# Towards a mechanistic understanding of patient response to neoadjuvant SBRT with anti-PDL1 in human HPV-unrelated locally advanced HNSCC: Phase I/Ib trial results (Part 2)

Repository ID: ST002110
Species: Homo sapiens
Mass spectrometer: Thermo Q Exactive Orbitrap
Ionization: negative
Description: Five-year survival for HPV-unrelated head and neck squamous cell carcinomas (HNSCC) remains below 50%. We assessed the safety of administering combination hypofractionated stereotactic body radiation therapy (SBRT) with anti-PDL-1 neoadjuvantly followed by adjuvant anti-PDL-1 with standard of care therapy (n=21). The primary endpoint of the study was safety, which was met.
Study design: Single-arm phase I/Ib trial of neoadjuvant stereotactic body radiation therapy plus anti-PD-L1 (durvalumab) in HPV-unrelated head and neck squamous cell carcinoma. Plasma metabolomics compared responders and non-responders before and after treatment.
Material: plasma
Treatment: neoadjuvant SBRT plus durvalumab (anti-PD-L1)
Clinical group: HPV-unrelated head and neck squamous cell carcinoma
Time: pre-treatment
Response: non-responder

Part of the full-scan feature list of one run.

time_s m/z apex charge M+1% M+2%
252 140.985 1.4e5 - - -
252 121.039 1.1e5 - - -
252 84.027 1.1e5 - - -
252 98.034 7.3e4 - - -
252 104.024 5.6e4 - - -
252 132.922 3.3e4 - - -
252 169.061 2.9e4 - - -
252 84.021 2.3e4 - - -
252 96.044 2.0e4 - - -
252 85.039 1.9e4 - - -
252 112.050 1.5e4 - - -
252 128.958 1.3e4 - - -
252 123.038 1.3e4 - - -
252 142.061 1.2e4 - - -
252 131.045 1.0e4 - - -
252 111.038 1.0e4 - - -
252 117.019 9.2e3 - - -
252 208.072 8.9e3 - - -
252 118.028 8.2e3 - - -
252 169.122 8.2e3 - - -
252 144.922 2.0e4 - - -
252 167.045 1.2e4 - - -
252 144.040 9.8e3 - - -
252 150.961 9.0e3 - - -
253 172.141 6.0e3 - - -
253 231.937 2.8e4 - - -
253 189.041 8.1e3 - - -
253 78.917 7.6e3 - - -
254 193.023 1.0e4 - - -
254 221.067 7.2e3 - - -
255 152.034 7.2e3 - - -
255 173.008 7.4e3 - - -
255 346.055 7.4e3 - - -
255 171.040 6.5e3 - - -
255 151.025 6.4e3 - - -
255 145.024 5.9e3 - - -
256 153.041 6.8e3 - - -
256 93.021 4.9e3 - - -
257 142.995 6.7e3 - - -
257 218.963 5.9e3 - - -
